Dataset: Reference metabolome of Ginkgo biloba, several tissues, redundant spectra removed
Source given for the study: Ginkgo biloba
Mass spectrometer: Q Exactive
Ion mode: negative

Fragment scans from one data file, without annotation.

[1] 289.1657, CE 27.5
55.0174 (6), 57.0330 (4), 59.0124 (58), 71.0124 (100), 73.0280 (37), 83.0124 (21), 85.0281 (54), 89.0231 (9), 95.0125 (8), 99.0074 (20), 101.0230 (71), 113.0231 (49), 127.1116 (7), 133.0647 (4), 159.0287 (8), 161.0447 (25), 219.1356 (8), 245.1152 (7), 245.1548 (5)

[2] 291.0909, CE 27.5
87.0074 (10), 120.9952 (75), 159.0841 (4), 169.0866 (3), 203.0741 (41), 291.0909 (100)

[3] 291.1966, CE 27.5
57.0330 (1), 59.0124 (3), 83.0485 (1), 93.0329 (1), 95.0489 (1), 109.0647 (1), 111.0802 (12), 113.0959 (1), 137.0957 (1), 149.0963 (1), 167.1065 (2), 169.1221 (1), 177.1276 (2), 179.1066 (2), 195.1384 (9), 203.1425 (1), 219.1740 (1), 247.1699 (1), 247.2067 (2), 273.1860 (2), 291.1967 (100)

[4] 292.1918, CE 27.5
156.1384 (100)

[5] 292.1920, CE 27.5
156.1383 (100), 230.1627 (5)

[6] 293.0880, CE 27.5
59.0124 (86), 69.0331 (12), 71.0124 (84), 73.0280 (12), 81.0331 (6), 83.0122 (6), 85.0281 (37), 89.0230 (100), 97.0281 (29), 99.0074 (13), 99.0440 (5), 101.0231 (12), 113.0227 (8), 115.0385 (6), 125.0231 (39), 131.0336 (8), 149.0442 (7), 151.0751 (6), 161.1324 (12), 205.1228 (27), 231.1032 (7), 233.0663 (19), 249.1131 (79)

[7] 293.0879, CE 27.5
59.0124 (79), 69.0331 (7), 71.0124 (78), 73.0280 (11), 81.0333 (5), 83.0125 (6), 85.0282 (9), 89.0230 (100), 97.0281 (14), 99.0073 (15), 101.0231 (12), 113.0233 (7), 115.0388 (5), 125.0232 (35), 131.0338 (6), 149.0445 (7), 233.0665 (20)

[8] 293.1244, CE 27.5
59.0124 (93), 71.0124 (42), 85.0280 (9), 89.0230 (58), 101.0230 (35), 113.0230 (19), 113.0594 (13), 119.0337 (26), 293.1244 (100)

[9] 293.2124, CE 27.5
57.0331 (1), 59.0122 (2), 71.0125 (2), 82.0259 (1), 93.0332 (1), 93.0770 (1), 96.9585 (4), 125.0956 (4), 125.8564 (1), 136.0891 (1), 137.0762 (1), 141.1271 (1), 149.0955 (2), 173.0002 (1), 185.1175 (8), 192.1154 (1), 197.1171 (2), 205.1231 (1), 220.1467 (7), 221.1544 (15), 236.1055 (9), 249.2229 (1), 293.2122 (100)

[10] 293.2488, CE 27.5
59.0125 (4), 71.0123 (1), 96.9587 (30), 220.1464 (6), 221.1542 (14), 236.1053 (9), 293.2488 (100)

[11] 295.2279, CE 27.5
57.0332 (1), 59.0125 (8), 96.9586 (4), 98.9544 (11), 98.9629 (3), 113.0960 (2), 151.1196 (1), 152.0271 (1), 183.1386 (1), 195.1382 (14), 277.2177 (14), 293.2133 (1), 295.2277 (100)

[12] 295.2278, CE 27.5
59.0124 (13), 113.0958 (4), 157.0860 (68), 195.1384 (4), 277.2173 (70), 278.2208 (4), 295.2278 (100)

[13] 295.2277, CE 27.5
57.0331 (1), 59.0124 (3), 96.9585 (1), 98.9544 (4), 98.9632 (1), 111.0800 (1), 127.1113 (2), 165.1277 (2), 251.2374 (1), 295.2278 (100)

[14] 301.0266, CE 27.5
59.0124 (77), 115.0237 (7), 117.0030 (15), 159.0139 (100), 160.0152 (4), 201.0248 (21), 301.0266 (46)

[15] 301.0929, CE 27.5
93.0331 (7), 121.0281 (5), 138.0310 (8), 139.0389 (100), 301.0930 (22)

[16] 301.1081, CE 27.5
59.0124 (2), 65.0019 (1), 119.0490 (3), 123.0075 (3), 124.0153 (21), 138.0310 (2), 139.0389 (4), 152.0104 (31), 165.0182 (5), 166.0264 (1), 180.0419 (3), 188.0469 (2), 193.0500 (2), 203.0710 (2), 240.0805 (1), 253.0507 (15), 267.0659 (1), 268.0744 (6), 283.0984 (7), 286.0858 (4), 301.1082 (100)

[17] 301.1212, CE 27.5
59.0124 (42), 61.9870 (15), 77.0928 (11), 78.9577 (100), 79.9559 (25), 97.0649 (13), 123.0079 (49), 124.0153 (19), 138.0311 (18), 139.0388 (41), 140.9543 (13), 151.0027 (14), 242.9713 (14), 253.0488 (17), 257.0820 (59)

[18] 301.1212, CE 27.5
59.0124 (42), 61.9870 (15), 77.0928 (11), 78.9577 (100), 79.9559 (25), 97.0649 (13), 123.0079 (49), 124.0153 (19), 138.0311 (18), 139.0388 (41), 140.9543 (13), 151.0027 (14), 242.9713 (14), 253.0488 (17), 257.0820 (59)

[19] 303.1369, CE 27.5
59.0123 (56), 80.0548 (33), 105.0832 (36), 109.0281 (67), 125.0234 (100), 145.0303 (36), 151.0030 (64), 153.0182 (62), 177.0178 (57), 220.9952 (43), 259.0973 (57), 259.1331 (55)

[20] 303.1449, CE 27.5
57.0331 (1), 59.0124 (12), 71.0123 (4), 71.0487 (1), 73.0281 (4), 81.0332 (1), 83.0488 (5), 85.0643 (2), 95.0490 (1), 97.0279 (1), 99.0440 (1), 101.0594 (2), 107.0852 (1), 111.0438 (2), 111.0801 (1), 113.0593 (1), 115.0388 (13), 115.0749 (1), 123.0802 (2), 125.0960 (1), 127.0751 (3), 129.0544 (4), 141.0910 (1), 145.0494 (5), 155.0703 (2), 157.0858 (2), 161.1328 (1), 169.0865 (1), 205.1227 (1), 223.1330 (3), 241.1443 (3), 259.1551 (2), 267.1245 (2), 285.1344 (18), 286.1371 (1), 303.1452 (100)

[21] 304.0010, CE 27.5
59.0124 (70), 60.0158 (7), 61.9869 (100), 119.0005 (6), 159.0138 (23), 160.0153 (32), 161.0110 (43), 161.9884 (29), 162.0147 (9), 201.0249 (4), 202.0263 (10), 203.0222 (10), 203.9998 (7), 304.0004 (11)

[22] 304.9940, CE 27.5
109.0281 (11), 117.0332 (4), 121.0282 (5), 133.0282 (26), 149.0234 (8), 153.0181 (11), 161.0234 (26), 163.0027 (6), 177.0184 (45), 189.0184 (6), 205.0136 (62), 261.0041 (100), 262.0074 (5)

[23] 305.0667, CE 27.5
57.0332 (6), 71.0124 (7), 83.0124 (6), 88.0390 (8), 93.0332 (11), 97.0280 (5), 99.0074 (8), 109.0282 (12), 111.0438 (9), 115.0023 (8), 120.9954 (5), 123.0072 (5), 124.0154 (5), 125.0232 (100), 131.0701 (6), 137.0232 (30), 139.0390 (23), 151.0389 (5), 153.0181 (13), 161.0237 (4), 164.0106 (7), 165.0182 (20), 167.0340 (22), 173.0447 (26), 177.0552 (4), 179.0341 (19), 189.0696 (11), 190.0542 (5), 219.0656 (15), 221.0453 (8), 261.0745 (5), 305.0656 (58)

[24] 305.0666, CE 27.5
57.0332 (7), 71.0122 (5), 83.0122 (5), 88.0387 (5), 93.0332 (8), 97.0279 (5), 99.0076 (6), 109.0281 (13), 111.0439 (10), 120.9952 (7), 123.0074 (7), 124.0150 (5), 125.0231 (100), 131.0699 (5), 137.0232 (31), 139.0389 (23), 151.0385 (4), 153.0182 (16), 161.0238 (5), 164.0106 (9), 165.0183 (25), 167.0339 (24), 173.0446 (25), 177.0548 (6), 179.0339 (23), 189.0696 (7), 203.0338 (4), 219.0657 (19), 221.0453 (9), 261.0748 (8), 305.0661 (77)

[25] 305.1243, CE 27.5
59.0124 (100), 71.0124 (52), 72.9918 (7), 75.0073 (7), 81.0332 (10), 83.0125 (5), 85.0281 (7), 87.0073 (13), 89.0230 (62), 99.0072 (13), 108.0203 (23), 109.0646 (8), 111.0803 (6), 115.0024 (57), 117.0181 (66), 120.9952 (21), 123.0804 (20), 125.0228 (7), 125.0591 (5), 127.0752 (15), 139.0752 (19), 141.0910 (6), 151.0754 (87), 153.0909 (5), 155.0700 (11), 165.0909 (21), 167.0709 (8), 169.0862 (6), 173.0448 (6), 173.0810 (49), 175.0240 (48), 181.0866 (6), 193.0861 (11), 211.0970 (39), 213.0764 (69), 245.1034 (5)

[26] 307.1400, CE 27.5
59.0124 (35), 71.0124 (16), 72.9917 (3), 85.0280 (4), 89.0230 (19), 99.0801 (19), 101.0230 (12), 113.0230 (7), 119.0337 (7), 127.0752 (6), 145.0859 (62), 162.0318 (4), 177.0910 (4), 191.1069 (12), 219.1023 (9), 307.1399 (100)

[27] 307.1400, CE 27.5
59.0124 (47), 71.0124 (23), 85.0280 (4), 89.0230 (23), 99.0802 (4), 101.0230 (16), 113.0231 (7), 119.0337 (10), 127.0753 (10), 145.0858 (13), 307.1401 (100)

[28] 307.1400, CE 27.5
59.0124 (38), 71.0124 (18), 73.0280 (2), 83.0125 (2), 85.0281 (5), 89.0230 (18), 99.0801 (3), 101.0230 (14), 113.0230 (8), 119.0337 (6), 127.0752 (6), 145.0858 (12), 307.1400 (100)

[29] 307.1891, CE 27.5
59.0122 (1), 191.1071 (1), 211.1701 (2), 239.2013 (21), 257.1517 (4), 259.1678 (7), 279.1942 (5), 289.1420 (1), 289.1796 (1), 291.1577 (4), 307.1891 (100)

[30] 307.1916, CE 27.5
57.0332 (5), 59.0125 (7), 81.0332 (8), 83.0124 (10), 83.0488 (6), 95.0488 (5), 97.0281 (6), 97.0645 (11), 123.0438 (13), 123.0801 (5), 125.0959 (22), 135.0807 (4), 137.0959 (16), 163.1118 (21), 165.1277 (6), 167.1069 (4), 181.1227 (5), 185.1176 (27), 191.1074 (5), 191.1433 (24), 207.1021 (13), 209.1178 (62), 225.1130 (14), 245.1909 (57), 263.2008 (4), 271.1701 (6), 289.1811 (100), 290.1848 (7), 307.1917 (49)
